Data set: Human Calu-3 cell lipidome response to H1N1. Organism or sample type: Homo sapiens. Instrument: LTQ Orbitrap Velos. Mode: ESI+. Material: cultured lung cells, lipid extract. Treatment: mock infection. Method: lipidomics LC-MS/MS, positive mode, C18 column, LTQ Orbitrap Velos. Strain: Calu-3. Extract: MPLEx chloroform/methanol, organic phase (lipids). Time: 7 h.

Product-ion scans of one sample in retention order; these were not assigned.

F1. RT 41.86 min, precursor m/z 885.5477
95.0857: 0.04
112.0730: 0.02
133.8633: 0.02
143.8491: 0.02
184.0729: 0.50
209.7520: 0.02
266.0151: 0.02
283.0185: 1.00
284.0216: 0.29
285.0232: 0.19
335.0442: 0.02
414.8949: 0.02
596.0529: 0.03
601.5137: 0.04
602.5242: 0.09
603.5231: 0.16
604.2779: 0.02
625.5110: 0.13
643.5131: 0.03
682.3473: 0.02
695.1359: 0.02
724.1423: 0.02
787.7773: 0.02
802.8390: 0.02
823.3733: 0.02
865.8827: 0.02

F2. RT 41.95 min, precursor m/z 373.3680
85.0961: 0.10
93.0977: 0.74
127.1138: 0.02
166.0300: 0.12
187.1021: 0.48
191.1133: 0.12
205.1817: 0.10
213.0239: 0.15
242.1011: 0.04
255.1699: 0.08
261.1148: 0.06
274.2680: 0.29
284.3104: 0.13
313.9733: 0.20
315.1384: 0.21
342.1810: 0.15
355.4019: 1.00
357.1049: 0.06

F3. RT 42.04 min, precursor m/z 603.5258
137.0440: 0.21
148.0761: 0.20
164.0560: 0.15
176.1224: 0.16
245.2815: 0.22
247.2001: 0.39
249.1912: 0.19
263.2664: 0.63
265.1973: 0.64
266.2497: 0.16
289.1820: 0.25
291.2862: 0.21
299.3265: 0.16
319.3240: 0.74
320.3219: 0.37
321.3918: 0.42
328.2600: 0.15
339.3182: 0.15
340.3430: 0.37
341.2905: 0.53
345.7588: 0.18
346.3982: 1.00
347.2969: 0.41
547.7233: 0.25
561.2925: 0.18
575.6071: 0.17
584.9097: 0.16
586.4111: 0.16

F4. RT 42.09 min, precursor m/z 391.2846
91.0819: 0.03
113.0225: 0.39
132.9286: 0.03
149.0412: 0.77
163.1013: 0.02
167.0441: 0.08
195.1794: 0.04
223.8876: 0.05
260.9465: 0.17
279.2050: 1.00
294.2411: 0.02
308.2102: 0.04
325.3620: 0.04
334.1354: 0.02
346.2050: 0.04

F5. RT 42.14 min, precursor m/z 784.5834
184.0641: 0.34
402.2394: 0.06
411.7900: 0.05
436.3811: 0.06
475.7474: 0.07
500.0331: 0.08
501.7376: 0.07
528.4268: 0.11
550.2546: 0.05
562.5460: 0.06
565.4021: 0.07
566.5975: 0.16
601.5123: 0.06
643.4625: 0.25
680.3029: 0.06
686.6251: 0.07
699.5735: 0.18
725.6228: 1.00
726.4149: 0.11
728.6348: 0.08
740.3894: 0.20
741.6555: 0.42
752.8965: 0.07
756.3944: 0.07
764.7454: 0.10
766.5784: 0.43
767.5021: 0.06
769.5669: 0.26

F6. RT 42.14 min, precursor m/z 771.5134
95.0855: 0.07
97.1013: 0.04
109.1011: 0.04
120.9661: 0.62
121.1008: 0.04
123.1167: 0.03
124.9995: 0.02
135.1165: 0.04
176.9916: 0.02
184.0730: 0.48
185.0766: 0.09
195.0025: 0.12
257.2479: 0.05
265.2526: 0.04
313.2732: 1.00
335.2549: 0.03
339.2889: 0.91
361.2695: 0.06
433.2316: 0.17
459.2486: 0.13
771.5131: 0.04

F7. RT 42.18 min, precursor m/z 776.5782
184.0577: 0.24
354.2374: 0.10
390.6842: 0.11
465.4317: 0.57
470.3617: 0.21
504.5328: 0.44
508.1172: 0.12
520.4236: 0.32
537.3524: 0.11
600.9958: 0.13
652.5658: 0.43
656.3708: 0.12
716.7570: 0.08
717.6302: 0.29
725.3110: 1.00
734.5258: 0.16
747.9775: 0.16
758.9727: 0.34
772.0754: 0.14
773.0681: 0.27

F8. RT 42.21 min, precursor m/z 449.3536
86.0684: 0.07
141.0988: 0.48
142.1602: 0.57
143.1457: 0.18
289.1725: 0.37
290.1394: 1.00
291.1676: 0.92
291.8930: 0.02
308.2372: 0.18
309.1718: 0.23
394.2859: 0.03

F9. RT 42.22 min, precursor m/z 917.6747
469.3611: 0.53
470.3545: 1.00
471.3508: 0.52

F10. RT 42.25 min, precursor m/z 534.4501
224.1352: 0.08
235.1828: 0.06
255.2607: 0.05
256.0265: 0.13
273.2724: 0.07
296.3402: 0.10
300.3275: 0.07
350.1400: 0.06
435.2857: 0.07
439.1931: 0.05
449.1191: 0.16
452.1383: 0.06
454.9637: 0.14
461.7820: 0.10
476.3424: 0.29
478.4559: 0.04
489.7533: 0.07
491.0066: 0.20
491.7025: 0.13
498.4282: 0.25
502.3065: 0.09
504.7820: 0.26
505.4854: 0.18
516.3727: 1.00
517.3610: 0.46
518.2347: 0.13
525.3052: 0.39
525.9929: 0.30

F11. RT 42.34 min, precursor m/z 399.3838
129.0693: 0.02
193.1523: 0.02
199.1367: 0.15
214.1328: 0.02
223.1042: 0.03
255.1923: 0.18
273.1245: 0.04
287.2428: 0.04
299.1428: 1.00
311.3559: 0.03
339.3424: 0.02
355.2048: 0.02
381.3385: 0.11
382.2541: 0.04

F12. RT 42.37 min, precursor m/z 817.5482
97.9290: 0.03
124.8429: 0.03
125.1468: 0.03
139.0681: 0.03
165.8041: 0.03
179.8794: 0.03
184.0728: 1.00
185.0763: 0.15
198.9738: 0.28
219.1738: 0.38
245.1665: 0.04
267.0605: 0.03
283.0185: 0.43
390.2671: 0.03
436.7272: 0.03
484.7870: 0.03
505.3528: 0.03
535.5073: 0.13
590.7558: 0.03
674.0845: 0.03

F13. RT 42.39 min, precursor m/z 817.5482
184.1137: 0.61
198.9041: 0.83
283.0219: 0.39
462.3632: 0.07
522.8400: 0.16
535.6973: 0.74
536.3323: 0.15
536.9824: 0.12
547.2363: 0.11
550.9974: 0.09
580.8538: 0.25
583.6556: 0.17
598.4388: 0.08
610.0855: 0.09
641.3516: 0.07
693.6654: 0.53
697.6064: 0.08
698.6946: 0.19
719.4347: 0.11
733.5459: 0.10
749.3564: 0.14
758.7893: 0.58
759.4788: 0.07
761.1317: 0.29
783.0344: 0.26
788.2855: 0.40
799.0770: 1.00
800.1666: 0.82

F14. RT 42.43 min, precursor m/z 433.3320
98.9842: 1.00
149.0232: 0.04
208.9528: 0.21
210.9498: 0.27
212.9462: 0.03
313.2740: 0.03
320.9180: 0.04
322.9157: 0.03

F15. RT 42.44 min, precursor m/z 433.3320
149.0624: 0.28
208.8915: 0.18
210.9391: 0.17
237.0216: 0.15
319.1233: 0.16
320.9822: 1.00
322.9289: 0.96
324.0075: 0.15
337.1929: 0.24
345.1133: 0.03
355.2653: 0.09
377.1764: 0.08
423.2381: 0.03

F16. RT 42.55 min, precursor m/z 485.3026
137.0711: 0.02
199.2048: 0.03
228.1447: 0.04
267.1827: 0.03
271.1405: 0.05
280.0998: 0.02
298.1714: 0.04
325.3615: 0.03
328.2117: 0.03
329.1643: 0.05
330.3438: 0.08
359.2878: 0.02
365.0968: 0.02
370.1597: 0.04
372.6569: 0.02
387.0693: 0.02
424.2310: 0.07
425.3390: 0.03
428.1320: 0.02
439.4241: 0.04
442.6989: 0.05
446.9583: 0.02
452.2859: 0.03
466.3894: 0.03
467.4120: 0.28
468.4040: 0.29
476.0351: 0.06
485.3066: 1.00

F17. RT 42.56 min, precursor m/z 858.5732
184.0504: 0.90
282.9521: 0.44
284.0327: 0.14
392.2820: 0.06
503.3189: 0.21
546.3586: 0.06
576.5471: 0.06
577.2519: 0.06
597.6088: 0.22
598.5660: 1.00
642.4432: 0.07
655.6186: 0.06
658.5143: 0.05
673.6318: 0.47
680.1412: 0.08
686.5518: 0.08
757.6445: 0.10
760.7290: 0.14
771.5272: 0.13
773.7859: 0.14
795.8075: 0.09
798.7462: 0.26
799.6941: 0.38
822.4735: 0.08
824.2499: 0.06
826.7449: 0.08
840.5889: 0.38
841.6719: 0.28

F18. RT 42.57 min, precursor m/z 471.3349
91.8870: 0.01
95.8944: 0.01
169.2024: 0.01
170.8406: 0.01
171.0051: 0.03
172.0084: 0.02
180.1942: 0.01
184.1035: 0.01
189.0154: 0.01
190.0170: 0.01
197.8510: 0.01
271.7837: 0.01
316.0161: 0.01
327.0650: 0.01
329.1720: 0.07
330.1752: 0.18
331.1782: 0.08
378.9328: 0.01
384.4178: 0.01
404.3181: 0.01
471.3347: 1.00

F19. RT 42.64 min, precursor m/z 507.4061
234.7556: 0.05
252.9698: 0.17
260.1924: 0.05
278.1737: 0.06
283.0541: 0.06
365.2894: 0.11
370.3553: 0.08
385.4080: 0.07
413.2614: 0.08
419.4273: 0.07
423.4034: 0.15
445.2950: 0.05
447.1866: 0.26
448.2126: 0.29
449.2855: 0.11
450.0891: 0.33
453.5377: 0.08
457.4506: 0.05
463.4369: 0.13
465.2266: 0.14
471.5324: 0.07
472.3654: 0.11
475.4254: 0.10
477.3336: 0.19
489.4677: 1.00
490.3282: 0.24
491.1962: 0.12
499.0230: 0.06

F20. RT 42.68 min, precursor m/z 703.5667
184.0228: 1.00
185.0179: 0.28
186.1008: 0.03
335.3191: 0.07
365.2805: 0.03
366.2352: 0.08
401.8640: 0.05
445.4683: 0.10
476.2097: 0.04
510.2019: 0.03
529.3671: 0.03
534.7977: 0.08
549.3027: 0.07
592.6337: 0.04
607.7039: 0.10
618.9841: 0.03
629.5661: 0.04
642.5553: 0.04
643.7622: 0.03
644.4617: 0.07
659.3715: 0.06
660.6108: 0.10
667.9183: 0.03
681.3325: 0.08
684.8862: 0.20
685.7028: 0.37
686.3838: 0.03
694.4749: 0.15

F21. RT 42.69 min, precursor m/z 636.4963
184.0063: 0.40
525.3415: 0.03
580.1747: 0.03
581.2256: 1.00
582.2712: 0.03
619.3771: 0.02

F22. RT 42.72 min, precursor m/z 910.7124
265.0741: 0.05
282.9575: 0.56
284.0159: 0.13
286.0637: 0.03
303.0641: 0.05
337.2138: 0.04
441.4097: 0.05
530.3580: 0.06
542.4252: 0.04
628.6513: 0.30
649.5557: 0.19
650.5532: 1.00
651.5624: 0.24
724.7277: 0.03
738.5321: 0.04
790.7688: 0.04
852.6178: 0.04
855.6313: 0.03
883.6462: 0.03
893.4119: 0.10

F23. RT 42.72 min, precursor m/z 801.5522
183.8961: 0.41
284.3178: 0.10
445.1595: 0.11
463.2817: 0.26
503.4389: 0.12
504.9603: 0.09
509.8040: 0.28
518.5903: 0.16
521.3837: 0.11
545.0878: 0.18
583.4983: 0.10
593.7938: 0.11
596.5182: 0.16
616.2687: 0.21
620.9448: 0.14
633.4926: 0.10
669.2682: 0.18
671.4872: 0.14
683.6381: 0.12
711.3296: 0.12
715.7701: 0.19
742.4723: 0.46
748.4460: 0.14
758.6763: 0.15
765.7042: 0.09
783.5892: 1.00
784.8018: 0.11
792.3851: 0.18

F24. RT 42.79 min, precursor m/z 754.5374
184.0044: 1.00
185.1421: 0.13
356.4248: 0.03
379.2897: 0.02
443.4612: 0.02
458.3510: 0.04
495.4604: 0.03
503.4327: 0.05
517.2591: 0.06
571.4977: 0.06
572.6058: 0.03
592.9711: 0.04
656.6017: 0.07
657.5673: 0.06
681.6996: 0.04
695.5366: 0.19
696.5833: 0.19
719.4723: 0.07
723.6271: 0.02
736.3086: 0.03
736.9447: 0.04
737.8191: 0.13
738.4738: 0.02
754.5447: 0.53

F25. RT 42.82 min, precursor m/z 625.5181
143.0030: 0.03
153.0742: 0.04
163.1220: 0.04
169.0447: 0.05
171.1252: 0.04
183.0639: 0.04
185.0750: 0.05
189.2019: 0.03
199.1376: 0.04
203.1641: 0.06
211.2088: 0.03
225.0757: 0.04
239.1268: 0.06
241.2506: 0.05
265.2614: 0.03
267.2586: 0.10
269.1721: 0.08
271.3190: 0.04
295.2099: 0.06
313.2902: 0.40
337.2904: 0.05
339.2050: 0.82
341.2427: 1.00
343.2165: 0.04
361.3231: 0.15
369.4118: 0.10
540.9551: 0.04
625.5091: 0.60

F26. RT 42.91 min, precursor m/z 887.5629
370.2156: 0.11
528.0096: 0.11
531.2971: 0.17
545.3657: 0.07
584.3724: 0.09
619.5681: 0.16
623.2840: 0.07
624.3089: 0.09
627.8018: 0.28
637.1766: 0.07
666.2599: 0.11
725.6056: 0.18
743.6447: 0.14
763.7839: 0.09
764.7473: 0.13
765.4183: 0.11
777.4370: 0.10
789.4380: 0.09
797.6849: 0.09
802.6499: 1.00
811.5048: 0.12
813.5980: 0.09
827.3564: 0.15
829.8503: 0.16
840.3086: 0.10
869.0919: 0.46
869.7350: 0.60
884.3633: 0.08

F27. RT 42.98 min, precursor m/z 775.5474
369.0768: 0.09
444.3512: 0.04
475.2615: 0.08
581.2963: 0.07
637.4480: 0.06
651.5039: 0.02
690.9181: 0.01
695.7216: 0.03
702.5522: 0.05
711.8428: 0.05
719.1471: 0.02
757.5262: 0.10
758.8401: 0.04
772.2451: 0.03
775.5465: 1.00

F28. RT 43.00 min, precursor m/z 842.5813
184.1171: 0.36
262.2163: 0.20
262.9087: 0.12
483.1371: 0.10
502.7348: 0.11
516.2537: 0.14
518.4684: 0.71
522.4457: 0.12
580.2533: 0.14
622.6667: 0.18
636.5834: 0.18
641.5304: 0.12
658.3463: 0.15
659.5657: 0.15
675.3490: 0.10
683.5087: 0.10
702.5372: 0.14
723.6215: 0.35
755.9631: 0.11
757.5383: 0.10
768.5410: 0.35
782.7446: 0.28
783.5891: 0.39
792.4336: 0.13
796.8646: 0.10
798.7383: 0.10
824.6538: 1.00
826.3594: 0.12

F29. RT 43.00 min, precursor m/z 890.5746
103.1167: 0.03
103.9136: 0.03
133.1560: 0.05
184.0725: 0.20
246.8495: 0.04
268.9791: 0.04
286.9900: 1.00
287.9927: 0.18
357.8964: 0.04
543.4921: 0.03
574.4012: 0.04
578.1948: 0.04
632.6299: 0.04
700.0508: 0.04
790.7060: 0.03
803.5483: 0.07

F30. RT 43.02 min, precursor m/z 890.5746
286.9169: 1.00
287.9662: 0.14
394.8823: 0.05
443.0666: 0.05
464.2249: 0.04
533.3132: 0.06
547.3326: 0.04
608.3464: 0.04
612.3684: 0.05
626.8066: 0.04
630.5295: 0.04
648.5792: 0.18
700.5223: 0.10
707.4572: 0.04
728.5840: 0.04
787.4961: 0.07
793.5314: 0.04
803.6998: 0.28
805.6307: 0.08
816.3976: 0.06
818.5193: 0.04
819.5289: 0.04
827.5967: 0.06
831.5367: 0.08
846.7163: 0.05
863.7454: 0.04
871.8817: 0.05
872.6490: 0.27

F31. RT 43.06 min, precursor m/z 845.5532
283.1103: 0.57
443.4477: 0.13
459.3468: 0.22
461.3296: 0.75
489.5654: 0.14
503.3678: 0.41
505.3199: 1.00
559.3615: 0.18
562.9519: 0.14
563.7771: 0.26
581.6705: 0.27
585.6831: 0.67
605.3547: 0.19
673.7288: 0.16
683.7097: 0.21
696.4707: 0.29
697.5402: 0.17
701.6376: 0.20
704.0341: 0.13
723.7003: 0.19
758.5035: 0.13
768.7297: 0.16
774.2007: 0.14
785.5103: 0.31
788.2410: 0.31
803.3556: 0.23
827.8099: 0.82
839.4229: 0.35

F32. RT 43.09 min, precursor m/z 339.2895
93.1261: 0.02
109.0828: 0.11
111.1245: 0.02
121.1289: 0.07
135.1621: 0.12
137.1670: 0.06
139.1322: 0.04
149.1212: 0.11
151.1406: 0.09
153.1669: 0.05
163.1895: 0.15
165.1352: 0.11
167.1775: 0.05
177.0580: 0.04
181.1908: 0.02
185.2344: 0.02
187.1286: 0.04
205.1704: 0.03
209.1430: 0.03
247.2220: 0.65
265.2387: 1.00
266.1938: 0.04
321.4012: 0.04

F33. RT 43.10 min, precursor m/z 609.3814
95.0842: 0.04
98.1076: 0.04
104.1071: 0.49
105.1103: 0.06
160.0443: 0.04
184.0729: 1.00
185.0765: 0.16
257.9674: 0.04
386.1426: 0.04
591.4517: 0.10

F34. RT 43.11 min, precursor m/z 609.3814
131.0333: 0.28
153.1603: 0.55
213.1920: 0.10
227.1854: 0.12
314.3522: 0.14
391.1510: 0.16
470.3062: 0.32
486.8742: 0.32
538.1467: 0.21
549.3514: 0.19
551.2803: 0.17
553.6127: 0.18
567.2101: 0.07
591.7466: 1.00

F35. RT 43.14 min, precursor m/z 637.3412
184.0730: 0.17
185.0766: 0.06
186.0773: 0.02
225.0679: 0.03
243.0190: 0.04
255.0770: 0.06
256.0808: 0.04
281.1298: 0.09
282.1322: 0.07
293.1302: 0.03
297.1230: 0.03
311.1405: 0.20
312.1433: 0.16
337.1924: 0.10
338.1959: 0.10
354.1935: 0.03
367.2033: 0.24
368.2064: 0.27
375.1123: 0.14
376.1145: 0.12
385.2153: 0.04
386.2160: 0.08
431.1744: 0.70
432.1779: 1.00
525.1764: 0.03
526.1801: 0.06
581.2355: 0.03
582.2435: 0.25

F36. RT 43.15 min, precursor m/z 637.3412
282.1130: 0.04
311.3797: 0.03
368.0717: 0.04
375.2339: 0.09
376.0380: 0.21
377.1423: 0.04
382.2844: 0.02
385.1635: 0.04
417.3421: 0.02
431.1581: 0.24
432.3069: 0.28
433.3536: 0.08
514.4677: 0.53
539.2116: 0.03
581.2509: 0.24
582.3455: 1.00
602.1636: 0.04
615.3000: 0.04
621.5330: 0.04
629.7758: 0.03

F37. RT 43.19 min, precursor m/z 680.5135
124.9997: 0.05
184.0730: 1.00
185.0766: 0.28
186.0774: 0.13

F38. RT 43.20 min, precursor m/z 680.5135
184.0492: 1.00
184.9534: 0.20
329.2023: 0.13
331.2773: 0.19
367.2654: 0.13
369.3033: 0.12
387.3015: 0.20
467.5034: 0.13
499.4809: 0.17
519.1229: 0.13
531.4034: 0.15
532.4756: 0.24
552.3304: 0.14
556.5504: 0.98
557.6511: 0.30
600.4183: 0.12
603.7704: 0.13
609.3442: 0.19
625.5478: 0.09
637.0126: 0.36
653.4750: 0.33
662.4792: 0.06
663.4648: 0.31
664.2505: 0.18

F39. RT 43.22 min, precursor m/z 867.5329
282.9424: 0.42
401.3033: 0.03
585.5404: 1.00
586.1846: 0.03
607.5427: 0.81
625.5277: 0.14

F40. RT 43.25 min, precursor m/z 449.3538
99.1378: 0.12
100.1141: 0.09
141.1376: 0.51
142.1014: 0.35
143.1277: 0.17
149.0495: 0.07
289.1645: 0.44
290.1770: 0.98
291.2002: 1.00
307.3402: 0.04
308.2478: 0.24
309.2095: 0.32
386.2131: 0.02
393.1613: 0.02
408.4036: 0.02
431.3782: 0.11

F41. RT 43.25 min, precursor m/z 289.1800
89.1192: 0.08
97.1207: 0.06
109.0327: 0.03
122.9296: 0.04
136.9382: 0.07
145.0390: 0.13
159.0894: 0.04
171.1105: 0.03
175.0889: 0.08
197.0738: 0.21
215.1898: 0.17
229.0717: 0.14
231.0807: 0.10
243.2027: 0.05
247.1019: 0.08
253.1806: 0.08
256.8891: 0.12
271.1927: 1.00
272.2086: 0.06

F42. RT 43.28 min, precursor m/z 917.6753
282.9941: 0.05
286.9504: 0.46
469.3522: 0.51
470.3568: 1.00
471.3397: 0.61
561.3176: 0.04
635.6212: 0.14
657.5742: 0.14
675.4896: 0.04
700.4791: 0.02
732.7948: 0.02
782.6689: 0.03
819.6216: 0.04
827.6254: 0.02
829.3834: 0.02
832.5291: 0.02
835.5756: 0.04
843.3928: 0.02
859.6995: 0.05
881.6835: 0.02
882.5994: 0.02
890.2888: 0.03
899.1602: 0.06
899.8813: 0.05

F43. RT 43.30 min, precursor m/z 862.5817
184.1380: 0.07
478.4369: 0.08
504.2308: 0.12
505.1836: 0.15
506.2535: 0.24
525.1847: 0.07
578.6046: 0.08
579.6620: 0.10
580.3799: 0.10
602.6907: 0.19
606.3071: 0.08
683.8486: 0.07
700.4957: 1.00
724.6039: 0.07
761.4160: 0.07
764.6218: 0.18
775.7395: 0.12
777.6851: 0.26
790.6479: 0.07
802.7845: 0.07
803.5881: 0.36
804.3909: 0.15
818.4150: 0.07
819.6530: 0.08
830.3920: 0.09
840.9440: 0.12
843.9836: 0.14
844.7084: 0.30

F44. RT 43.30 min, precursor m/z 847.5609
107.8811: 0.04
120.9661: 0.48
184.0728: 0.37
185.0761: 0.07
195.0027: 0.07
211.0030: 0.14
222.0132: 1.00
304.0452: 0.07
339.2888: 0.53
342.3571: 0.06
376.8462: 0.05
384.3246: 0.07
389.3039: 0.32
411.2878: 0.19
459.2473: 0.25
500.5841: 0.05
509.2636: 0.35
626.5494: 0.06
648.4974: 0.15
671.6934: 0.05
671.9070: 0.05
749.5594: 0.07
826.3982: 0.05
828.4979: 0.05

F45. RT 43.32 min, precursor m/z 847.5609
222.0386: 0.22
411.3441: 0.05
457.2310: 0.05
459.2098: 0.43
479.1059: 0.04
509.3396: 1.00
564.2901: 0.05
581.4376: 0.05
648.6441: 0.04
663.0493: 0.04
664.5287: 0.08
696.5159: 0.04
699.1990: 0.17
703.1053: 0.04
723.6737: 0.06
726.2733: 0.06
746.4122: 0.08
749.7695: 0.12
758.8412: 0.05
759.5895: 0.04
767.4489: 0.04
788.6062: 0.11
791.4213: 0.04
807.1145: 0.05
812.0240: 0.04
829.7468: 0.18
830.5127: 0.05
838.8940: 0.13

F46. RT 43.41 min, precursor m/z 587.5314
131.1150: 0.10
157.0748: 0.19
158.0834: 0.13
185.1046: 0.12
186.1715: 0.11
199.2396: 0.10
203.1197: 0.33
204.1763: 0.47
213.2295: 0.12
227.1841: 0.10
269.2471: 0.76
270.2085: 1.00
271.2810: 0.35
272.3100: 0.13
281.2886: 0.18
282.2536: 0.23
283.3052: 0.11
287.2570: 0.15
288.3239: 0.16
289.3456: 0.11
299.2299: 0.09
300.2783: 0.09
301.3322: 0.11
353.2629: 0.10
397.2365: 0.19
513.3481: 0.10
569.6436: 0.16
570.5440: 0.18

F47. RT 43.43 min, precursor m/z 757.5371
95.0856: 0.05
109.1008: 0.04
121.1009: 0.03
124.9999: 0.02
127.9569: 0.03
146.9824: 0.05
149.0448: 0.09
155.0102: 0.20
184.0729: 1.00
185.0766: 0.16
186.0769: 0.10
195.0025: 0.12
221.0835: 0.06
225.0430: 0.05
239.0941: 0.02
265.2514: 0.05
281.0517: 0.07
299.0606: 0.13
339.2886: 0.31
340.7701: 0.02
341.0162: 0.05
355.0675: 0.03
359.0287: 0.08
379.3196: 0.02
402.3207: 0.02
415.0438: 0.03
428.2441: 0.02
503.8826: 0.02

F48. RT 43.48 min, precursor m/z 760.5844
183.9718: 1.00
281.0630: 0.03
505.1623: 0.03
522.3948: 0.02
575.5125: 0.93
619.5970: 0.05
699.5089: 0.03
700.4259: 0.02
742.5928: 0.14
743.5820: 0.04

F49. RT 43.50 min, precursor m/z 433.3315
98.9842: 1.00
149.0232: 0.04
208.9528: 0.19
210.9497: 0.26
212.9464: 0.03
320.9193: 0.04
322.9160: 0.03

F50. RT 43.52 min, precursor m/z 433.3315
127.0871: 0.03
209.0224: 0.18
210.9533: 0.12
275.3049: 0.08
293.2173: 0.03
307.3609: 0.07
318.9336: 0.06
320.9491: 1.00
322.0588: 0.30
322.9807: 0.93
323.9814: 0.21
344.0541: 0.09
349.3404: 0.08
376.2039: 0.04
397.0302: 0.12
402.9765: 0.07
404.3518: 0.05
415.2559: 0.23

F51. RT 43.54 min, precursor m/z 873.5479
283.0615: 0.33
285.0647: 0.16
465.2640: 0.07
505.2958: 0.09
507.4210: 0.10
511.1006: 0.13
517.4513: 0.10
544.5391: 0.06
613.6823: 1.00
625.4415: 0.07
668.4511: 0.08
688.3478: 0.16
690.4807: 0.09
701.4584: 0.14
741.6261: 0.08
785.8293: 0.18
786.6418: 0.07
788.6628: 0.08
814.6818: 0.35
815.7966: 0.07
817.5472: 0.08
825.4810: 0.09
830.8572: 0.12
837.5758: 0.13
845.5775: 0.07
855.5858: 0.20
856.7023: 0.25
866.3373: 0.11
